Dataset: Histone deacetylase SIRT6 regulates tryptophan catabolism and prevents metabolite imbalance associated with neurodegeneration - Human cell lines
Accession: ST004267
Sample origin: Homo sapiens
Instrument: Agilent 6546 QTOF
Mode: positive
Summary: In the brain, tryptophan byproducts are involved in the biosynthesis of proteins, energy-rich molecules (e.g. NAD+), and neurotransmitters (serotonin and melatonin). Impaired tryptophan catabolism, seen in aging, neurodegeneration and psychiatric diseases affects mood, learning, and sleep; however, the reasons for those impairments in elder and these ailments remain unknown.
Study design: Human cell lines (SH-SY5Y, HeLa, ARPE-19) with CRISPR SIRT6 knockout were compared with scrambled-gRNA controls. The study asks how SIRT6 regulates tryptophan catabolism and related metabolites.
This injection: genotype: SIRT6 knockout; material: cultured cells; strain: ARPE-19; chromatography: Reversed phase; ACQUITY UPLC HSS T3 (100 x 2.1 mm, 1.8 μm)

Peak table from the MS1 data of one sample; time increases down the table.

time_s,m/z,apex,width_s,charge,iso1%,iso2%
671,875.395,2.5e4,114,1,75,-
671,763.345,2.2e4,115,-,-,-
671,193.158,1.9e4,5,-,-,-
672,172.169,3.8e4,5,-,-,-
673,222.170,1.2e5,5,-,-,-
673,250.201,6.9e4,5,-,-,-
673,87.044,6.2e4,5,-,-,-
673,368.279,5.1e4,5,-,-,-
673,243.099,4.3e4,5,-,-,-
675,260.167,3.8e4,6,-,-,-
676,241.179,2.5e4,8,-,-,-
677,250.177,9.0e4,11,1,14,-
677,228.195,7.8e4,13,1,18,-
677,214.253,2.7e4,8,-,-,-
677,273.253,2.4e4,11,-,-,-
677,967.983,2.4e4,135,-,-,-
678,242.284,4.6e4,5,-,-,-
678,199.180,3.9e4,5,-,-,-
678,339.177,3.5e4,5,-,-,-
678,876.065,2.7e4,109,-,-,-
678,613.664,2.6e4,145,-,-,-
678,184.169,2.1e4,5,-,-,-
680,230.248,1.2e5,5,1,17,-
680,239.127,2.9e4,5,-,-,-
681,172.169,2.5e4,5,-,-,-
681,826.396,2.3e4,127,-,-,-
682,228.268,3.4e4,6,-,-,-
683,224.146,1.4e5,5,1,18,-
683,61.039,7.8e4,351,-,-,-
683,118.094,3.3e4,35,-,-,-
685,198.185,7.0e4,6,-,-,-
685,658.237,5.9e4,169,-,-,-
685,283.094,4.7e4,6,-,-,-
685,306.169,3.0e4,8,-,-,-
685,278.138,2.1e4,5,-,-,-
685,261.112,2.0e4,8,-,-,-
685,157.122,2.0e4,5,-,-,-
686,966.980,3.8e4,129,2,86,-
686,941.975,3.3e4,208,-,-,-
686,227.164,1.9e4,6,-,-,-
687,227.200,6.3e4,6,-,-,-
690,272.258,1.5e5,6,1,18,-
690,194.151,5.0e4,4,-,-,-
690,255.159,4.1e4,6,-,-,-
691,265.141,6.3e4,6,-,-,-
691,243.159,1.9e4,5,-,-,-
691,772.044,1.9e4,109,3,104,-
692,184.169,8.3e4,5,-,-,-
694,223.063,9.2e4,5,-,-,-
694,315.213,1.9e4,8,-,-,-
695,930.482,3.7e4,194,1,71,-
696,355.245,8.3e4,6,-,-,-
696,333.263,3.4e4,5,-,-,-
696,645.323,1.9e4,115,-,-,-
697,891.970,2.3e4,127,-,-,-
697,251.172,2.2e4,5,-,-,-
697,229.191,2.0e4,5,-,-,-
699,180.136,3.5e4,5,-,-,-
699,745.249,1.9e4,173,-,-,-
700,251.125,6.4e4,6,-,-,-
700,407.203,3.8e4,5,-,-,-
700,394.294,3.4e4,5,-,-,-
701,409.178,2.6e4,6,-,-,-
701,370.294,2.4e4,14,-,-,-
702,249.206,7.5e4,6,1,16,-
702,919.491,7.1e4,170,-,-,-
702,266.232,2.3e4,6,-,-,-
702,294.263,2.0e4,6,-,-,-
704,255.159,1.2e5,5,-,-,-
704,272.187,1.1e5,5,-,-,-
704,277.141,9.1e4,5,-,-,-
704,300.216,7.5e4,5,-,-,-
704,239.164,3.8e4,6,-,-,-
704,293.114,3.8e4,5,-,-,-
704,882.967,3.0e4,149,-,-,-
704,295.189,1.9e4,6,-,-,-
705,172.169,1.1e5,5,1,13,-
705,351.213,1.1e5,6,-,-,-
705,310.112,2.2e4,49,-,-,-
706,214.089,1.2e5,8,1,13,-
706,455.383,3.5e4,5,-,-,-
709,270.315,8.8e4,6,-,-,-
709,930.984,3.7e4,188,-,-,-
709,883.468,2.8e4,154,-,-,-
709,589.314,2.1e4,115,3,91,-
709,534.963,2.1e4,103,-,-,-
709,225.148,2.1e4,5,-,-,-
709,810.945,1.9e4,127,-,-,-
710,337.234,2.8e4,6,-,-,-
710,800.950,2.1e4,86,2,89,-
711,367.152,5.8e4,6,1,26,-
711,389.135,4.7e4,6,-,-,-
711,613.330,2.7e4,155,-,-,-
711,201.184,2.5e4,10,-,-,-
711,299.182,2.3e4,5,-,-,-
712,349.143,2.6e4,5,-,-,-
714,708.900,5.7e4,132,-,-,-
714,292.102,4.5e4,172,-,-,-
714,588.980,2.2e4,123,-,-,-
715,890.964,1.8e4,137,-,-,-
716,801.942,4.4e4,108,1,49,-
716,287.244,3.4e4,5,-,-,-
716,265.105,2.3e4,14,-,-,-
716,535.297,1.9e4,104,-,-,-
717,919.993,6.9e4,163,-,-,-
717,118.094,3.3e4,69,-,-,-
717,229.120,3.2e4,5,-,-,-
719,304.175,1.3e5,5,-,-,-
719,332.206,1.0e5,5,-,-,-
719,708.398,7.4e4,138,1,39,-
719,300.289,6.9e4,6,1,18,-
719,113.059,4.5e4,6,-,-,-
720,262.143,9.3e4,5,-,-,-
720,454.155,2.1e4,163,-,-,-
720,595.655,1.9e4,130,-,-,-
721,920.495,4.2e4,168,-,-,-
722,251.161,5.5e4,5,-,-,-
722,802.443,4.0e4,109,-,-,-
722,137.132,3.4e4,6,-,-,-
722,211.169,2.4e4,6,-,-,-
722,920.996,2.0e4,162,-,-,-
722,704.691,1.9e4,142,-,-,-
722,81.070,1.9e4,6,-,-,-
724,295.187,6.6e4,5,-,-,-
725,309.203,6.0e4,5,-,-,-
726,892.979,5.3e4,155,-,-,-
726,371.326,2.6e4,4,-,-,-
729,372.310,7.7e4,5,-,-,-
729,90.055,2.0e4,370,-,-,-
730,811.953,7.7e4,140,-,-,-
730,449.148,6.0e4,9,1,19,-
730,446.310,4.7e4,5,-,-,-
730,466.174,2.5e4,9,-,-,-
730,471.130,2.2e4,10,-,-,-
731,186.185,6.2e4,5,-,-,-
731,893.481,4.7e4,152,-,-,-
731,933.507,2.1e4,152,-,-,-
732,242.284,2.1e4,11,-,-,-
735,223.096,1.1e5,5,-,-,-
735,245.078,9.2e4,5,-,-,-
735,177.054,6.2e4,5,-,-,-
735,380.255,2.9e4,5,-,-,-
735,229.119,2.6e4,5,-,-,-
735,822.943,2.1e4,128,-,-,-
736,541.638,2.4e4,118,3,89,-
737,256.299,3.0e4,8,-,-,-
739,333.167,5.4e4,5,-,-,-
739,311.185,4.4e4,5,-,-,-
739,204.086,2.2e4,164,-,-,-
740,221.153,4.6e4,5,-,-,-
740,934.009,2.1e4,172,1,28,-
741,812.455,6.7e4,130,2,55,-
741,209.153,2.2e4,5,-,-,-
741,265.188,1.8e4,8,-,-,-
742,788.461,7.7e4,172,-,-,-
742,228.196,6.3e4,6,-,-,-
742,156.042,3.8e4,130,-,-,-
744,890.654,2.9e4,167,-,-,-
744,893.983,2.6e4,147,1,23,-
744,468.307,2.4e4,5,-,-,-
745,409.175,7.9e4,5,-,-,-
745,387.192,6.8e4,5,-,-,-
745,404.219,3.6e4,5,-,-,-
745,910.486,2.2e4,144,2,98,-
746,789.466,1.4e5,5,-,-,-
746,366.139,1.1e5,177,-,-,-
746,515.319,7.3e4,5,-,-,-
746,497.332,7.3e4,5,-,-,-
746,493.338,4.5e4,4,-,-,-
746,925.506,1.9e4,173,1,29,-
746,277.177,1.9e4,10,-,-,-
747,787.960,9.1e4,177,-,-,-
751,774.446,6.7e4,157,1,26,-
751,329.229,6.3e4,8,1,21,-
752,216.138,5.3e4,5,-,-,-
754,788.963,4.7e4,168,-,-,-
754,89.008,4.3e4,115,-,-,-
755,437.193,1.5e5,5,1,29,-
755,432.237,9.2e4,5,1,28,-
755,453.166,8.7e4,5,-,-,-
755,415.211,4.5e4,5,-,-,-
756,639.223,2.2e4,158,-,-,-
757,213.148,8.8e4,6,-,-,-
757,195.137,6.4e4,5,-,-,-
759,323.146,1.5e5,11,1,16,-
759,336.141,8.6e4,5,-,-,-
759,359.217,5.7e4,4,-,-,-
759,318.191,4.7e4,5,-,-,-
759,346.222,2.6e4,13,-,-,-
759,331.186,2.5e4,4,-,-,-
759,328.357,2.2e4,8,-,-,-
760,773.944,8.0e4,164,1,47,-
760,300.289,7.9e4,6,1,19,-
761,288.253,1.4e5,6,1,20,-
761,310.235,1.3e5,6,-,-,-
761,924.502,3.0e4,155,-,-,-
761,427.313,2.8e4,5,-,-,-
761,172.169,2.1e4,5,-,-,-
762,295.190,9.2e4,6,-,-,-
762,112.018,7.9e4,148,-,-,-
762,242.284,2.4e4,8,-,-,-
764,250.216,9.1e4,11,-,-,-
764,291.243,8.2e4,10,1,20,-
764,227.211,5.7e4,6,-,-,-
764,244.227,5.4e4,5,-,-,-
764,83.085,5.2e4,10,-,-,-
764,121.101,4.9e4,9,-,-,-
764,125.096,4.4e4,10,-,-,-
764,151.148,4.2e4,9,-,-,-
764,109.101,4.2e4,10,-,-,-
764,69.993,4.1e4,143,-,-,-
764,149.132,3.8e4,9,-,-,-
764,95.085,3.7e4,9,-,-,-
764,249.182,3.4e4,6,-,-,-
764,107.085,2.1e4,9,-,-,-
764,272.258,2.1e4,13,-,-,-
764,222.184,2.0e4,5,-,-,-
764,125.132,2.0e4,9,-,-,-
764,111.117,1.9e4,9,-,-,-
765,349.309,1.3e5,5,-,-,-
765,297.110,7.6e4,5,-,-,-
765,280.248,4.4e4,5,-,-,-
765,213.148,4.3e4,5,-,-,-
765,159.138,4.0e4,5,-,-,-
765,91.039,4.0e4,5,-,-,-
765,299.106,3.5e4,5,-,-,-
765,92.005,3.3e4,140,-,-,-
765,141.127,2.4e4,5,-,-,-
765,57.070,2.3e4,6,-,-,-
765,71.085,1.9e4,5,-,-,-
766,241.177,1.4e5,5,-,-,-
766,285.203,1.2e5,6,-,-,-
766,200.201,1.0e5,5,-,-,-
766,219.195,4.8e4,5,-,-,-
766,308.279,3.0e4,5,-,-,-
766,367.142,2.0e4,107,-,-,-
767,111.521,2.4e4,120,-,-,-
771,402.357,7.2e4,6,1,25,-
771,92.503,5.3e4,127,-,-,-
771,250.118,3.9e4,5,-,-,-
771,925.003,3.1e4,152,-,-,-
771,183.080,2.7e4,5,-,-,-
772,91.008,5.5e4,145,-,-,-
772,328.357,3.7e4,8,1,24,-
776,184.985,1.5e5,152,-,-,-
776,337.234,1.0e5,5,1,19,-
776,360.310,7.2e4,5,1,24,-
776,198.185,5.8e4,6,-,-,-
776,197.153,4.4e4,6,-,-,-
776,332.279,4.0e4,5,1,20,-
776,143.959,2.4e4,132,-,-,-
777,332.331,1.4e5,6,1,28,-
780,186.981,6.0e4,142,-,-,-
781,227.164,7.8e4,5,-,-,-
781,214.216,2.4e4,9,-,-,-
782,360.216,2.8e4,8,-,-,-
782,337.140,2.3e4,8,-,-,-
784,270.315,5.5e4,13,1,22,-
785,249.182,6.0e4,6,-,-,-
785,272.258,4.3e4,8,-,-,-
786,227.200,2.5e4,6,-,-,-
789,337.234,1.3e5,5,1,23,-
789,332.279,3.2e4,5,-,-,-
789,360.310,2.7e4,6,-,-,-
789,454.313,2.2e4,5,-,-,-
793,170.096,1.5e5,5,1,17,-
794,337.104,2.4e4,5,-,-,-
795,326.377,1.1e5,5,1,28,-
796,376.356,2.5e4,5,-,-,-
800,399.357,2.7e4,5,-,-,-
800,421.339,1.9e4,5,-,-,-
801,209.153,4.9e4,6,-,-,-
801,167.070,4.9e4,6,-,-,-
801,282.206,1.9e4,6,-,-,-
804,236.029,2.3e4,5,-,-,-
806,299.182,1.5e5,6,1,15,-
806,294.227,5.8e4,6,-,-,-
806,322.258,3.6e4,6,-,-,-
806,277.200,1.9e4,6,-,-,-
809,311.126,2.2e4,5,-,-,-
811,414.238,8.9e4,5,-,-,-
811,437.311,6.3e4,4,-,-,-
813,430.388,3.3e4,6,-,-,-
814,200.201,1.5e5,5,1,16,-
814,347.219,2.9e4,5,-,-,-
814,387.271,2.0e4,6,-,-,-
814,325.236,2.0e4,6,-,-,-
814,370.295,1.9e4,6,-,-,-
815,377.135,4.6e4,6,1,28,-
815,400.211,4.2e4,6,1,27,-
815,338.341,1.9e4,39,-,-,-
816,167.034,6.4e4,4,-,-,-
816,301.140,3.9e4,4,-,-,-
818,65.013,3.4e4,427,-,-,-
820,197.153,6.7e4,6,-,-,-
823,790.558,1.6e5,197,-,-,-
823,200.201,6.9e4,5,-,-,-
824,283.087,9.4e4,8,1,17,-
825,261.105,1.2e5,6,1,17,-
826,404.388,9.1e4,5,-,-,-
828,279.101,1.3e5,4,-,-,-
828,298.346,6.9e4,16,1,22,-
828,363.099,5.8e4,4,-,-,-
828,325.143,5.6e4,4,-,-,-
828,496.338,3.7e4,6,-,-,-
829,372.135,2.5e4,4,-,-,-
830,223.169,2.0e4,5,-,-,-
831,791.561,7.8e4,202,-,-,-
835,312.229,1.3e5,6,-,-,-
835,267.172,1.1e5,6,1,16,-
835,289.153,9.8e4,6,1,16,-
835,352.305,2.4e4,15,1,27,-
835,291.253,1.8e4,14,-,-,-
836,336.310,1.0e5,13,1,20,-
836,325.143,7.0e4,5,-,-,-
836,357.260,6.4e4,15,1,27,-
836,370.200,5.9e4,5,-,-,-
836,308.279,5.2e4,13,1,20,-
836,269.208,4.8e4,13,1,18,-
839,228.232,3.6e4,5,-,-,-
840,319.224,2.0e4,16,-,-,-
841,327.156,4.0e4,5,-,-,-
841,350.232,3.0e4,5,-,-,-
843,374.253,3.4e4,6,-,-,-
843,238.180,2.2e4,15,-,-,-
844,266.211,1.4e5,15,1,19,-
844,221.153,2.9e4,13,-,-,-
844,351.177,2.2e4,8,-,-,-
845,546.487,2.5e4,29,-,-,-
846,195.174,3.4e4,5,-,-,-
848,235.169,1.0e5,6,-,-,-
848,257.147,4.7e4,86,1,15,-
849,249.184,4.6e4,5,-,-,-
849,792.564,2.5e4,174,-,-,-
849,352.230,2.3e4,6,1,32,-
850,336.310,5.4e4,8,-,-,-
851,338.266,4.5e4,6,-,-,-
851,848.514,2.3e4,8,1,51,-
851,316.284,2.1e4,6,-,-,-
851,853.471,2.0e4,8,1,58,-
851,455.344,2.0e4,6,-,-,-
853,209.153,2.5e4,6,-,-,-
854,804.478,4.1e4,65,1,50,-
854,809.443,2.6e4,8,1,66,-
856,322.237,1.5e5,5,-,-,-
856,294.206,3.0e4,4,-,-,-
858,760.462,3.9e4,6,1,45,-
858,765.417,2.9e4,6,1,55,-
859,445.312,2.9e4,13,1,27,-
859,440.357,2.1e4,9,-,-,-
860,156.042,9.6e4,104,-,-,-
860,716.435,3.3e4,6,1,53,-
860,721.390,2.7e4,6,1,42,-
861,313.234,6.2e4,9,-,-,-
861,336.310,4.2e4,9,1,27,-
861,401.287,4.2e4,11,-,-,-
861,365.135,3.5e4,9,-,-,-
863,421.232,4.2e4,6,-,-,-
863,672.409,2.7e4,8,1,39,-
863,677.364,2.6e4,8,1,48,-
864,444.307,4.8e4,6,-,-,-
864,292.284,4.8e4,6,-,-,-
864,399.250,3.1e4,5,-,-,-
864,247.226,2.6e4,6,-,-,-
865,277.179,1.1e5,5,-,-,-
865,262.143,3.4e4,5,-,-,-
865,628.383,2.3e4,6,1,32,-
865,633.338,2.2e4,8,-,-,-
865,388.211,2.1e4,9,1,32,-
866,405.260,2.2e4,5,-,-,-
868,361.234,5.0e4,6,1,23,-
868,384.310,4.3e4,8,1,24,-
869,317.208,3.0e4,6,-,-,-
869,177.134,2.3e4,53,-,-,-
870,59.060,5.0e4,187,-,-,-
870,176.139,2.6e4,60,-,-,-
870,358.201,2.5e4,5,-,-,-
874,213.148,1.0e5,5,-,-,-
874,297.146,6.1e4,5,-,-,-
874,367.209,1.9e4,18,-,-,-
878,411.093,7.4e4,5,-,-,-
878,389.111,2.8e4,4,-,-,-
878,195.174,2.1e4,6,-,-,-
879,383.203,1.1e5,5,-,-,-
879,406.279,6.1e4,5,-,-,-
879,783.498,2.4e4,169,-,-,-
880,283.224,3.2e4,16,-,-,-
881,327.250,2.8e4,28,1,35,-
881,689.557,2.4e4,164,1,51,-
883,758.568,9.9e4,5,1,48,-
883,812.539,9.3e4,84,1,48,16
883,813.683,8.9e4,5,1,57,25
883,732.552,6.5e4,5,1,47,24
883,185.115,4.9e4,178,-,-,-
883,291.229,4.8e4,6,-,-,-
883,782.495,4.8e4,172,-,-,-
883,103.955,4.4e4,189,-,-,-
883,314.305,4.3e4,8,1,17,-
883,784.583,4.3e4,5,1,47,-
883,784.509,4.0e4,158,1,53,-
